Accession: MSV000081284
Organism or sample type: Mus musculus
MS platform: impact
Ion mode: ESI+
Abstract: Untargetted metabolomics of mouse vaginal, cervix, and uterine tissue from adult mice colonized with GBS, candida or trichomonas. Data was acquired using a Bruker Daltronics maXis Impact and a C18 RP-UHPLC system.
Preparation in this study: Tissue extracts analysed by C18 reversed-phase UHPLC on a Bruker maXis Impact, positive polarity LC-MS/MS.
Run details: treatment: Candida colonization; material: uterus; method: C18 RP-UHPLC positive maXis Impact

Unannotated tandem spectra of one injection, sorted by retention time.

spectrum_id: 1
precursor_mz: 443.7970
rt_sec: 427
productMz: [104.1068, 149.0084, 167.0438, 184.0733, 216.9757, 282.1636, 283.2650, 299.6706, 341.2350, 359.2440, 363.2168, 364.2263, 381.2263, 382.2320]
rel: [44, 20, 37, 100, 24, 21, 25, 33, 26, 40, 39, 28, 21, 22]

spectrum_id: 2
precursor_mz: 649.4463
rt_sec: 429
productMz: [104.1077, 184.0725, 185.0758, 286.9884, 463.2892, 587.2951, 588.3050, 646.4055, 647.4166, 649.4497]
rel: [5, 100, 7, 3, 3, 3, 3, 4, 3, 89]

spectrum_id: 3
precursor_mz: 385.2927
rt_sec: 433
productMz: [109.0986, 198.9680, 275.0915, 283.2635, 284.2665, 285.2676, 332.8966, 369.2115, 370.2146, 385.2933]
rel: [4, 4, 6, 100, 39, 5, 5, 38, 4, 54]

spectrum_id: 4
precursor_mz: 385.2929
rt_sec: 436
productMz: [163.0146, 283.2632, 284.2657, 297.2802, 332.8909, 385.2917]
rel: [5, 35, 11, 9, 6, 100]

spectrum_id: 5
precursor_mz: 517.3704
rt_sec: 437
productMz: [184.0719, 283.2634, 297.2797, 517.3716]
rel: [6, 8, 13, 100]

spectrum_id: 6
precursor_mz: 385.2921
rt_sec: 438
productMz: [154.9426, 163.0144, 184.0720, 283.2627, 284.2661, 297.2761, 343.1955, 355.2207, 385.2928]
rel: [4, 5, 6, 26, 14, 7, 5, 5, 100]

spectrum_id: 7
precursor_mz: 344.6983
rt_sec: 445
productMz: [86.0964, 124.9994, 163.0150, 184.0733, 199.0634, 211.0612, 216.9775, 217.0728, 229.0751, 247.0848, 248.0875, 283.2653, 284.2648, 331.2153]
rel: [12, 17, 18, 19, 9, 20, 6, 17, 68, 100, 8, 14, 6, 15]

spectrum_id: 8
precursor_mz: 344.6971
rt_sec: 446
productMz: [86.0966, 124.9971, 163.0131, 181.0275, 184.0746, 199.0647, 211.0627, 217.0745, 219.0871, 229.0739, 247.0856, 248.0892, 283.2636, 331.2202]
rel: [9, 10, 14, 6, 9, 6, 12, 5, 5, 42, 100, 7, 12, 7]

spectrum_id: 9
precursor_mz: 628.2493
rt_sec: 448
productMz: [184.0745, 311.2946, 312.2976, 341.2360, 359.2434, 424.3120, 504.2650, 505.2721, 522.2737, 523.2847, 532.3283, 533.3321, 625.0296, 628.2482]
rel: [13, 100, 19, 8, 17, 7, 45, 16, 19, 4, 18, 5, 5, 13]

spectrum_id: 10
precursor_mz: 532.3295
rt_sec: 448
productMz: [102.0918, 142.0842, 311.2945, 312.2982, 313.3009, 408.3443, 532.3278]
rel: [8, 2, 100, 26, 2, 9, 36]

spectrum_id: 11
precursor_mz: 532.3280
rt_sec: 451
productMz: [102.0909, 311.2943, 312.2976, 313.3028, 408.3445, 532.3281]
rel: [12, 100, 24, 3, 7, 32]

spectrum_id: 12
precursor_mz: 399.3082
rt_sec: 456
productMz: [131.0847, 145.0980, 175.0154, 297.2766, 311.2935, 312.3003, 313.1982, 317.1797, 319.1907, 337.2054, 339.2210, 351.2717, 357.2253, 399.3083]
rel: [1, 1, 1, 2, 14, 2, 1, 1, 1, 3, 2, 1, 1, 100]

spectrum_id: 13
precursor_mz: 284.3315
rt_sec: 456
productMz: [176.0589, 284.3304]
rel: [5, 100]

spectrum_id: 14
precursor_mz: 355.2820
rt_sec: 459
productMz: [184.0712, 227.0602, 297.2776, 303.1826, 317.1801, 335.1916, 355.2798]
rel: [6, 5, 7, 25, 11, 11, 100]

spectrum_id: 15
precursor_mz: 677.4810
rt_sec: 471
productMz: [184.0730, 185.0785, 535.4062, 677.4814]
rel: [100, 5, 2, 88]

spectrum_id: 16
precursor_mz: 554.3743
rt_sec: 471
productMz: [184.0708, 264.2695, 426.8267, 478.3333, 551.3565, 552.4005, 554.3724]
rel: [11, 3, 5, 4, 4, 3, 100]

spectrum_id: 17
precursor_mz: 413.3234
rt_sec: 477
productMz: [300.8848, 311.2946, 312.2981, 313.2090, 313.3015, 331.2169, 413.3232]
rel: [2, 83, 18, 2, 3, 4, 100]

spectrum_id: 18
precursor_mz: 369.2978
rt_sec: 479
productMz: [311.2941, 312.2976, 338.2060, 339.2091, 341.1988, 369.2986]
rel: [100, 27, 6, 8, 7, 45]

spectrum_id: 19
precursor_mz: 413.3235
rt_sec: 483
productMz: [86.0956, 184.0715, 311.2502, 311.2942, 312.2979, 313.3064, 337.2076, 413.3238]
rel: [2, 3, 3, 58, 15, 1, 3, 100]

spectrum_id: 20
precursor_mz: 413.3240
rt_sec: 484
productMz: [184.0694, 311.2396, 311.2947, 312.2969, 337.2052, 413.3238]
rel: [3, 4, 100, 26, 5, 84]

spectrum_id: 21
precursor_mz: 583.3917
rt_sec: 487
productMz: [478.3320, 519.2596, 583.3958]
rel: [2, 4, 100]

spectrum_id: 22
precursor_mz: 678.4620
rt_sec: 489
productMz: [184.0730, 185.0762, 495.4037, 496.4077, 534.4234, 535.3990, 678.4559]
rel: [100, 6, 11, 4, 3, 4, 80]

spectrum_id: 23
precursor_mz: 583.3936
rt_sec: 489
productMz: [184.0733, 478.3293, 519.2650, 558.0251, 583.3948]
rel: [4, 4, 3, 3, 100]

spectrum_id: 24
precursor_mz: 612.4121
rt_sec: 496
productMz: [478.3259, 567.2813, 609.3689, 612.4150]
rel: [2, 3, 2, 100]

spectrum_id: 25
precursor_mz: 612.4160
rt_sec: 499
productMz: [117.0881, 311.2929, 331.2186, 340.3082, 609.3646, 609.4143, 612.4149]
rel: [2, 2, 3, 2, 3, 2, 100]

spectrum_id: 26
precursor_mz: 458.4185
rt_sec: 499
productMz: [85.0288, 163.0193, 184.0722, 339.2848, 339.3264, 340.3305, 455.3406, 456.3363, 456.4042, 458.4173]
rel: [15, 8, 6, 8, 100, 12, 8, 8, 19, 14]

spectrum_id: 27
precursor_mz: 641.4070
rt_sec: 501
productMz: [184.0710, 255.2313, 256.2336, 283.2633, 284.2651, 285.2678, 311.2937, 312.2996, 339.3278, 560.3645, 638.3688, 639.3934, 639.4619, 641.4079]
rel: [3, 33, 5, 96, 17, 3, 32, 7, 2, 5, 2, 27, 2, 100]

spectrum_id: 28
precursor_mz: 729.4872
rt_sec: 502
productMz: [184.0725, 313.2730, 340.2961, 547.2874, 547.3965, 548.4031, 671.3875, 672.3853, 727.4597, 729.4891]
rel: [100, 3, 3, 3, 17, 5, 9, 4, 4, 75]

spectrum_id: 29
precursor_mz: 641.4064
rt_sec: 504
productMz: [184.0731, 255.2324, 256.2357, 283.2621, 284.2661, 301.2119, 311.2939, 312.2984, 313.3004, 638.3774, 638.4728, 639.3119, 639.3929, 641.4080]
rel: [2, 24, 5, 70, 12, 3, 18, 6, 2, 3, 2, 2, 22, 100]

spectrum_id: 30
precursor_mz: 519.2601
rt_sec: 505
productMz: [97.1013, 341.2336, 516.3906, 517.3973, 519.2596]
rel: [5, 5, 10, 8, 100]

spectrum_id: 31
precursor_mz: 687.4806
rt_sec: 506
productMz: [184.0736, 373.2376, 391.2339, 517.3842, 684.4377, 685.3575, 685.4635, 685.9606, 687.4826]
rel: [7, 2, 2, 3, 2, 3, 100, 42, 53]

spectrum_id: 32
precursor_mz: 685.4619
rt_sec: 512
productMz: [184.0706, 297.2784, 311.2932, 327.2264, 571.3759, 682.6309, 683.4214, 685.4619]
rel: [5, 4, 16, 10, 3, 8, 5, 100]

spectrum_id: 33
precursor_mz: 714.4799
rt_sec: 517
productMz: [184.0726, 280.1887, 433.2336, 558.8022, 711.3943, 714.4802]
rel: [18, 6, 4, 5, 4, 100]

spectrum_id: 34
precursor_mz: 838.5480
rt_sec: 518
productMz: [86.0963, 184.0724, 185.0759, 651.5350, 653.4738, 654.4771, 655.4882, 656.4894, 777.4672, 778.4664, 779.4781, 780.4905, 836.5358, 838.5565]
rel: [4, 100, 6, 4, 10, 5, 13, 4, 11, 7, 9, 4, 11, 18]

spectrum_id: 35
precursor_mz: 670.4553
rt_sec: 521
productMz: [184.0682, 283.2629, 284.2639, 311.2930, 667.4084, 667.4627, 668.4295, 668.6165, 670.4558]
rel: [5, 15, 5, 18, 6, 3, 4, 5, 100]

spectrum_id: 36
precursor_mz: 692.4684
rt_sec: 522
productMz: [184.0715, 311.2963, 689.4460, 689.4916, 690.4836, 692.4679]
rel: [10, 32, 5, 11, 6, 100]

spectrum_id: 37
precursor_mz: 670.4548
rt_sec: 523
productMz: [184.0704, 283.2612, 284.2618, 309.2751, 311.2927, 312.2955, 422.8246, 668.4512, 668.6104, 670.4543]
rel: [2, 10, 2, 2, 12, 3, 2, 1, 3, 100]

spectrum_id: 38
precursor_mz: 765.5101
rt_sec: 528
productMz: [86.0974, 146.9811, 184.0721, 185.0745, 226.9511, 280.1901, 577.5170, 621.4744, 762.5095, 765.5149]
rel: [3, 6, 87, 3, 3, 6, 8, 4, 3, 100]

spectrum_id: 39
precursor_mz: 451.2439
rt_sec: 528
productMz: [184.0729, 198.9649, 322.8680, 451.2443]
rel: [6, 16, 5, 100]

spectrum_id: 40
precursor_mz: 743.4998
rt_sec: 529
productMz: [184.0718, 185.0762, 603.5397, 605.5433, 740.4670, 743.5009]
rel: [98, 5, 4, 6, 4, 100]

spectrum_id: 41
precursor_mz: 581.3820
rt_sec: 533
productMz: [240.9171, 308.9065, 330.8821, 348.8960, 398.8763, 400.8413, 520.7725, 581.3788]
rel: [9, 9, 17, 8, 7, 7, 6, 100]

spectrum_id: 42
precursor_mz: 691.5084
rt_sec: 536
productMz: [184.0705, 309.2744, 311.2918, 353.2292, 354.2357, 409.2541, 410.2536, 447.2875, 505.3347, 688.4807, 688.7768, 689.1138, 689.4866, 691.5062]
rel: [4, 1, 7, 10, 1, 3, 2, 1, 2, 3, 3, 3, 6, 100]

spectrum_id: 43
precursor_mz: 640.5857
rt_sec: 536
productMz: [255.2294, 256.2351, 283.2619, 284.2639, 285.2660, 311.2915, 312.2938, 640.5817]
rel: [32, 7, 100, 20, 3, 32, 9, 36]

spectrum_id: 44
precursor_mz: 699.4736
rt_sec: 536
productMz: [184.0744, 226.9479, 311.2923, 312.2610, 312.2954, 313.3022, 674.4611, 674.7640, 696.6472, 697.4743, 697.5823, 697.6501, 699.4745]
rel: [3, 2, 55, 2, 15, 3, 1, 2, 11, 2, 2, 9, 100]

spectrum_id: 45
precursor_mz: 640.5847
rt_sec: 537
productMz: [255.2299, 256.2340, 283.2610, 284.2639, 311.2914, 312.2948, 640.5820]
rel: [31, 5, 100, 19, 32, 7, 27]

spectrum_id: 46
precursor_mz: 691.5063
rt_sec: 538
productMz: [117.0910, 184.0710, 309.2775, 311.2924, 353.2347, 409.2520, 447.2896, 563.3808, 688.4587, 688.7783, 689.1117, 689.4484, 689.4951, 691.5074]
rel: [4, 10, 8, 20, 6, 5, 6, 4, 4, 8, 4, 10, 10, 100]

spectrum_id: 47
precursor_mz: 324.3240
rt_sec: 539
productMz: [306.3115, 307.3159, 324.3241]
rel: [10, 5, 100]

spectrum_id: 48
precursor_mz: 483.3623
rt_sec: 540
productMz: [85.0265, 367.3510, 480.5454, 481.5496, 483.3599]
rel: [6, 9, 100, 53, 57]

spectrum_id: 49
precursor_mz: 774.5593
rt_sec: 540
productMz: [124.9985, 184.0716, 185.0741, 756.5492, 757.5550, 771.4852, 772.5209, 773.0223]
rel: [3, 100, 5, 11, 6, 3, 19, 15]

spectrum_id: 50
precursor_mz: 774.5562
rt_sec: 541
productMz: [184.0715, 185.0748, 756.5510, 757.5542, 772.5199, 773.0214, 774.5527]
rel: [100, 7, 10, 4, 19, 21, 2]

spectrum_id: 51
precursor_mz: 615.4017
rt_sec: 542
productMz: [126.0542, 144.0641, 264.2651, 265.2672, 402.8226, 613.3970, 615.4012]
rel: [11, 6, 16, 7, 6, 8, 100]

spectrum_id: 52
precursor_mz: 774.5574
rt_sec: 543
productMz: [184.0713, 185.0751, 756.5477, 757.5475, 772.5195, 773.0203]
rel: [100, 5, 10, 7, 16, 14]

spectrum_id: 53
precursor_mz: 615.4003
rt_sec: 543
productMz: [126.0550, 144.0644, 186.0759, 204.0836, 264.2658, 265.2753, 282.2787, 520.5046, 615.4030]
rel: [10, 7, 6, 14, 9, 8, 6, 7, 100]

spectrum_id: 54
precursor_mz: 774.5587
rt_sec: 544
productMz: [184.0712, 185.0742, 756.5467, 757.5514, 771.4838, 772.5186, 773.0194]
rel: [100, 6, 11, 6, 2, 14, 12]

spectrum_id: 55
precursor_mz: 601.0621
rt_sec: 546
productMz: [425.2646, 598.4003, 598.8962, 599.3957, 601.0570]
rel: [5, 11, 8, 6, 100]

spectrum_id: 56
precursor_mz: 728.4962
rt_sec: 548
productMz: [117.0886, 161.1287, 184.0712, 203.1779, 337.2721, 339.2860, 341.3006, 342.3049, 585.4758, 586.4897, 725.1170, 725.4517, 726.5024, 728.4924]
rel: [2, 2, 15, 2, 3, 3, 3, 2, 3, 2, 3, 2, 2, 100]

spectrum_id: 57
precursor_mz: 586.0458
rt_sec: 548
productMz: [99.0786, 451.2454, 558.0140, 586.0505]
rel: [6, 18, 9, 100]

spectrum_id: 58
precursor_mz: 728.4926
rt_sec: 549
productMz: [117.0884, 184.0703, 203.1750, 227.1775, 277.2108, 320.8552, 339.2849, 341.3002, 550.7766, 585.4810, 586.4868, 589.4679, 708.4376, 728.4912]
rel: [2, 8, 1, 1, 1, 1, 3, 4, 2, 3, 2, 1, 2, 100]

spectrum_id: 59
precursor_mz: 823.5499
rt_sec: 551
productMz: [146.9805, 184.0709, 185.0747, 637.4703, 638.4763, 639.4902, 640.4901, 761.4638, 762.4656, 763.4800, 806.5602, 820.5378, 821.5851, 823.5543]
rel: [4, 100, 8, 9, 4, 14, 5, 9, 6, 8, 5, 9, 7, 29]

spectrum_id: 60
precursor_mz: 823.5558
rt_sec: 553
productMz: [146.9798, 184.0708, 185.0745, 637.4742, 638.4749, 639.4854, 761.4657, 762.4651, 763.4820, 764.4778, 806.5604, 820.5355, 821.5411, 823.5523]
rel: [5, 100, 8, 16, 8, 9, 14, 9, 11, 3, 8, 11, 9, 28]

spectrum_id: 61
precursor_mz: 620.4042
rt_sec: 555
productMz: [269.9318, 289.9330, 331.9492, 351.9550, 393.9642, 413.9735, 415.9668, 455.9820, 475.9865, 477.9851, 539.9990, 541.0034, 558.0103, 620.4064]
rel: [6, 6, 10, 9, 18, 15, 18, 18, 22, 35, 100, 9, 41, 42]

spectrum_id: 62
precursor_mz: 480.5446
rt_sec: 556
productMz: [300.8787, 480.5455]
rel: [5, 100]

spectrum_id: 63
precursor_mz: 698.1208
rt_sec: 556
productMz: [124.9990, 184.0709, 185.0733, 226.9487, 311.2899, 312.2964, 514.4512, 515.4533, 638.4438, 639.4411, 698.1155]
rel: [2, 100, 3, 4, 26, 5, 4, 3, 4, 2, 17]

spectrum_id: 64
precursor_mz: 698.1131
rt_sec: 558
productMz: [184.0703, 185.0741, 226.9456, 311.2899, 312.2966, 514.4538, 638.4435, 698.1176]
rel: [100, 4, 2, 15, 4, 3, 3, 11]

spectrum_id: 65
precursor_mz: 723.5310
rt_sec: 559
productMz: [86.0955, 146.9795, 184.0701, 518.4927, 540.4667, 541.4714, 542.4741, 664.4594, 665.4639, 666.4644, 698.1169, 698.4564, 698.7825, 723.5313]
rel: [10, 17, 18, 7, 100, 43, 9, 86, 32, 9, 13, 14, 9, 71]

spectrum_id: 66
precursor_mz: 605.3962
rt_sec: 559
productMz: [104.1057, 184.0701, 197.9688, 265.9563, 602.4601, 603.4643, 605.3922]
rel: [8, 16, 4, 5, 20, 5, 100]

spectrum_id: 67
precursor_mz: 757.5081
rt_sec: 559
productMz: [184.0696, 185.0724, 226.9523, 597.4756, 615.4896, 698.4833, 757.5087]
rel: [52, 2, 2, 2, 3, 2, 100]

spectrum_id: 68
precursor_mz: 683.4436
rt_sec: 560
productMz: [283.2614, 297.2726, 311.2910, 312.2824, 680.4663, 680.7717, 683.4411]
rel: [8, 8, 21, 6, 6, 5, 100]

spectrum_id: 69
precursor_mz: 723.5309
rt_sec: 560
productMz: [86.0965, 146.9801, 184.0700, 359.2489, 451.2426, 540.4683, 541.4690, 542.4750, 664.4588, 665.4595, 666.4626, 698.1114, 698.4512, 723.5349]
rel: [10, 30, 13, 7, 5, 100, 32, 7, 70, 27, 8, 6, 5, 42]

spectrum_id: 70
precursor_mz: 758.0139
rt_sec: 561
productMz: [184.0701, 226.9466, 601.5055, 602.5148, 617.5147, 755.4805, 758.0102]
rel: [48, 2, 5, 3, 2, 2, 100]

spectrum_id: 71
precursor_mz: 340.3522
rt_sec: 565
productMz: [88.0745, 184.0709, 262.2465, 338.3354, 340.3513]
rel: [17, 2, 3, 5, 100]

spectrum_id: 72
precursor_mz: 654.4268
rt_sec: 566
productMz: [226.9421, 269.2375, 283.2580, 311.2860, 312.2930, 447.2847, 635.6562, 651.4214, 651.7203, 654.4260]
rel: [6, 9, 8, 5, 5, 4, 5, 6, 5, 100]

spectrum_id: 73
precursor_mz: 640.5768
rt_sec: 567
productMz: [255.2273, 256.2352, 283.2018, 283.2593, 284.2619, 285.2655, 311.2897, 312.2945, 322.8590, 362.8505, 390.8539, 458.8334, 460.8009, 640.5758]
rel: [35, 7, 3, 100, 19, 4, 28, 8, 4, 4, 5, 3, 3, 26]

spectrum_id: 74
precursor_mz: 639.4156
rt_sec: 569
productMz: [158.9634, 184.0725, 226.9455, 255.2273, 256.2328, 283.2586, 284.2606, 311.2892, 312.2931, 390.8456, 460.8022, 636.7261, 639.4144]
rel: [3, 4, 4, 29, 4, 100, 17, 29, 4, 5, 4, 2, 66]

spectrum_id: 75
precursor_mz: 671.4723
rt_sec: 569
productMz: [156.1375, 184.0730, 283.2578, 284.2603, 311.2876, 312.2897, 335.2124, 391.2339, 422.8190, 668.7647, 669.0978, 669.4323, 669.7580, 671.4738]
rel: [4, 14, 9, 4, 15, 6, 9, 7, 5, 27, 34, 22, 10, 100]

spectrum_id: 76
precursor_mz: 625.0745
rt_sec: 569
productMz: [393.9637, 455.9769, 475.9856, 477.9814, 539.9962, 558.0073, 622.0182, 623.0225, 625.0732]
rel: [2, 2, 3, 4, 10, 4, 100, 18, 5]

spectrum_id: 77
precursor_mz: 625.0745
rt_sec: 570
productMz: [393.9647, 455.9810, 475.9863, 477.9808, 539.9971, 558.0072, 622.0184, 623.0214, 625.0767]
rel: [3, 2, 2, 6, 11, 4, 100, 19, 6]

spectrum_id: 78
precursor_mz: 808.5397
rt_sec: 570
productMz: [146.9790, 164.0050, 184.0701, 185.0709, 207.9930, 625.4989, 627.5193, 647.4885, 649.5053, 665.5045, 671.4827, 788.5066, 806.4617, 808.5452]
rel: [12, 4, 100, 4, 7, 6, 5, 5, 5, 7, 8, 6, 6, 55]

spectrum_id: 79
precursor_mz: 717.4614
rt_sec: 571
productMz: [158.9621, 184.0694, 226.9457, 280.1900, 330.8784, 348.8933, 398.8667, 490.8026, 540.4644, 540.7841, 648.4793, 714.4476, 715.4937, 717.4644]
rel: [7, 49, 14, 8, 7, 7, 12, 15, 13, 14, 8, 9, 13, 100]

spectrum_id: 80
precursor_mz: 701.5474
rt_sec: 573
productMz: [86.0959, 158.9601, 184.0691, 185.0727, 226.9460]
rel: [2, 2, 100, 7, 10]

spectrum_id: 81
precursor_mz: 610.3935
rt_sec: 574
productMz: [104.1062, 129.9825, 184.0694, 610.3978]
rel: [4, 5, 16, 100]

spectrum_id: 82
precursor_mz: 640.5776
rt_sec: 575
productMz: [255.2260, 256.2318, 283.2581, 284.2602, 285.2661, 311.2889, 312.2895, 322.8604, 390.8462, 391.8453, 430.8386, 639.0757, 640.5776]
rel: [32, 6, 100, 19, 3, 31, 4, 4, 6, 2, 2, 2, 29]

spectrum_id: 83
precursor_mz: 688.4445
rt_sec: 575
productMz: [226.9460, 685.4329, 686.1002, 688.4448]
rel: [6, 8, 7, 100]

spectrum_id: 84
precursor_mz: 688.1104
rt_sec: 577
productMz: [158.9600, 184.0706, 226.9454, 250.2479, 685.4233, 685.4736, 686.1275, 688.1104]
rel: [7, 5, 6, 17, 7, 5, 6, 100]

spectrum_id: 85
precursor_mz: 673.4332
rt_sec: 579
productMz: [184.0692, 226.9448, 265.9568, 333.1956, 334.2005, 335.2188, 592.4808, 670.4575, 671.4681, 673.4333]
rel: [12, 5, 8, 8, 6, 7, 8, 32, 37, 100]

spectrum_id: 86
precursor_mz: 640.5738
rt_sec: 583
productMz: [90.9758, 158.9603, 255.2266, 256.2289, 283.2564, 284.2623, 311.2882, 312.2957, 390.8448, 430.8383, 638.7476, 638.9104, 639.0693, 640.5762]
rel: [3, 4, 33, 9, 100, 21, 26, 6, 7, 6, 4, 4, 4, 25]

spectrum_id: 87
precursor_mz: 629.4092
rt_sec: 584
productMz: [158.9603, 226.9460, 283.2614, 322.8582, 571.3624, 627.3932, 627.8917, 629.4091]
rel: [7, 16, 11, 5, 6, 7, 13, 100]

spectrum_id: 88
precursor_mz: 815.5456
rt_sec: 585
productMz: [164.0054, 184.0690, 185.0747, 207.9932, 226.9461, 627.5187, 671.4942, 673.4926, 753.4711, 759.4461, 770.4689, 812.5010, 813.5043, 815.5484]
rel: [2, 37, 2, 6, 2, 3, 2, 2, 3, 2, 2, 8, 4, 100]

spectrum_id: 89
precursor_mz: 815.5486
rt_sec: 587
productMz: [164.0068, 184.0692, 207.9918, 226.9448, 628.5255, 635.4510, 673.4992, 759.4426, 760.4480, 761.4589, 796.5064, 812.4830, 813.4955, 815.5455]
rel: [2, 33, 3, 2, 2, 2, 2, 2, 1, 2, 1, 2, 2, 100]

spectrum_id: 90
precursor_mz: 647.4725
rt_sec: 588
productMz: [308.8969, 313.2709, 330.8801, 335.2122, 348.8854, 391.2397, 422.8177, 644.0852, 644.4196, 644.7000, 644.7545, 645.0854, 645.9060, 647.4739]
rel: [3, 3, 3, 8, 4, 6, 3, 16, 28, 3, 19, 6, 4, 100]

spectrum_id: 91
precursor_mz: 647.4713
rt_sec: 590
productMz: [158.9607, 226.9427, 240.9127, 308.8990, 335.2120, 336.2133, 391.2376, 629.7532, 644.0901, 644.4150, 644.7553, 645.0948, 645.4389, 647.4742]
rel: [3, 4, 4, 3, 10, 4, 10, 3, 15, 18, 14, 3, 5, 100]
